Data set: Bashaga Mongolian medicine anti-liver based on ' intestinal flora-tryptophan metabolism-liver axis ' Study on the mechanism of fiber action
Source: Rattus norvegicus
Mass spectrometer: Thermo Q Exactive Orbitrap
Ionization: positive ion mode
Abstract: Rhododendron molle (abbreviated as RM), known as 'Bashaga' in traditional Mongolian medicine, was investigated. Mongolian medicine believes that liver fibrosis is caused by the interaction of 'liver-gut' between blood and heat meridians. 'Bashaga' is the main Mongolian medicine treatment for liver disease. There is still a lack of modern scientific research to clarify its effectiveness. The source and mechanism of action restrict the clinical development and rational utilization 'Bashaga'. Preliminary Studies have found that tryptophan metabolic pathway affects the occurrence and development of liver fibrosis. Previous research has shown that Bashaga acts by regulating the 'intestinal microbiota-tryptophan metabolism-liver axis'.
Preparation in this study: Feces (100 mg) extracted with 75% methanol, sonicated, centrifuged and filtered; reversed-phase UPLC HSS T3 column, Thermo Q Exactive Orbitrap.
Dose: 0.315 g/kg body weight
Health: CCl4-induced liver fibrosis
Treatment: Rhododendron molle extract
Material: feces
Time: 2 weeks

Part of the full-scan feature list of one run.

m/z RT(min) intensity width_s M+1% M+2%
411.191 3.86 2.0e6 6 - -
494.310 3.86 1.7e6 11 - -
883.411 3.86 1.4e6 9 53 -
347.243 3.86 1.3e6 13 - -
905.394 3.86 1.3e6 9 - -
265.180 3.86 1.2e6 23 - -
247.169 3.86 1.2e6 23 - -
329.232 3.86 1.1e6 15 - -
476.300 3.86 1.1e6 9 - -
209.081 3.86 1.0e6 32 - -
319.227 3.86 9.9e5 28 - -
221.081 3.86 8.1e5 11 - -
304.191 3.86 6.7e5 9 - -
323.185 3.86 6.0e5 25 - -
161.060 3.86 6.0e5 30 - -
315.196 3.86 6.0e5 32 - -
233.081 3.86 5.8e5 19 - -
125.096 3.86 5.7e5 19 - -
565.371 3.86 5.7e5 26 - -
273.221 3.86 5.6e5 17 - -
219.174 3.86 5.5e5 43 - -
109.102 3.86 5.4e5 49 - -
247.133 3.86 5.4e5 47 - -
376.211 3.86 5.2e5 11 - -
205.122 3.86 4.9e5 53 - -
345.134 3.86 4.8e5 25 - -
549.176 3.86 4.2e5 11 - -
227.092 3.86 4.1e5 32 - -
305.175 3.86 4.0e5 44 - -
312.225 3.86 3.9e5 13 - -
505.352 3.86 3.7e5 41 - -
343.118 3.86 3.5e5 26 - -
375.145 3.86 3.5e5 15 - -
215.143 3.86 3.4e5 17 - -
261.185 3.86 3.3e5 21 - -
259.169 3.86 3.1e5 15 - -
217.159 3.86 3.1e5 36 - -
279.195 3.86 2.8e5 24 - -
197.117 3.90 2.4e6 9 - -
167.070 3.90 2.3e6 32 - -
299.092 3.90 2.1e6 9 - -
421.149 3.90 2.0e6 11 - -
443.131 3.90 1.4e6 11 - -
335.222 3.90 1.4e6 45 - -
163.075 3.90 1.4e6 23 - -
445.295 3.90 1.3e6 62 - -
467.276 3.90 1.3e6 15 27 -
193.086 3.90 1.3e6 32 - -
421.306 3.90 1.2e6 11 - -
351.216 3.90 1.2e6 64 - -
451.160 3.90 1.1e6 9 - -
427.284 3.90 1.1e6 70 - -
207.065 3.90 1.0e6 60 - -
241.180 3.90 8.7e5 11 - -
521.395 3.90 8.7e5 11 - -
463.305 3.90 7.7e5 62 - -
461.300 3.90 7.7e5 11 - -
413.251 3.90 7.5e5 19 - -
225.076 3.90 7.4e5 23 - -
653.306 3.90 7.0e5 11 - -
303.232 3.90 6.8e5 72 - -
477.321 3.90 6.5e5 45 - -
263.128 3.90 5.9e5 13 - -
387.144 3.90 5.0e5 26 - -
341.195 3.90 4.7e5 30 - -
405.155 3.90 4.6e5 19 - -
403.139 3.90 4.5e5 11 - -
359.222 3.90 4.3e5 28 - -
393.226 3.90 4.2e5 69 - -
201.127 3.90 4.1e5 53 - -
407.205 3.90 3.7e5 17 - -
309.169 3.90 3.7e5 28 - -
329.211 3.90 3.6e5 42 - -
375.217 3.90 3.6e5 26 - -
425.215 3.90 3.6e5 23 - -
425.268 3.90 3.2e5 60 - -
319.190 3.90 3.1e5 47 - -
143.107 3.90 2.9e5 21 - -
183.081 3.90 2.5e5 24 - -
367.210 3.94 1.7e6 30 - -
480.317 3.94 1.5e6 9 - -
219.138 3.94 1.4e6 44 - -
639.291 3.94 1.4e6 15 - -
887.443 3.94 1.1e6 15 - -
251.201 3.94 1.0e6 13 - -
211.097 3.94 8.7e5 15 - -
269.211 3.94 8.6e5 13 - -
419.291 3.94 8.5e5 17 - -
243.121 3.94 7.4e5 9 - -
421.258 3.94 7.4e5 26 - -
252.123 3.94 6.3e5 21 - -
239.055 3.94 6.2e5 13 - -
325.274 3.94 6.0e5 13 - -
430.225 3.94 3.7e5 11 - -
357.134 3.94 3.6e5 21 - -
579.350 3.94 3.4e5 17 - -
107.050 3.94 3.3e5 23 - -
295.190 3.94 3.3e5 47 - -
489.285 3.94 2.8e5 27 - -
267.138 3.97 1.8e6 9 - -
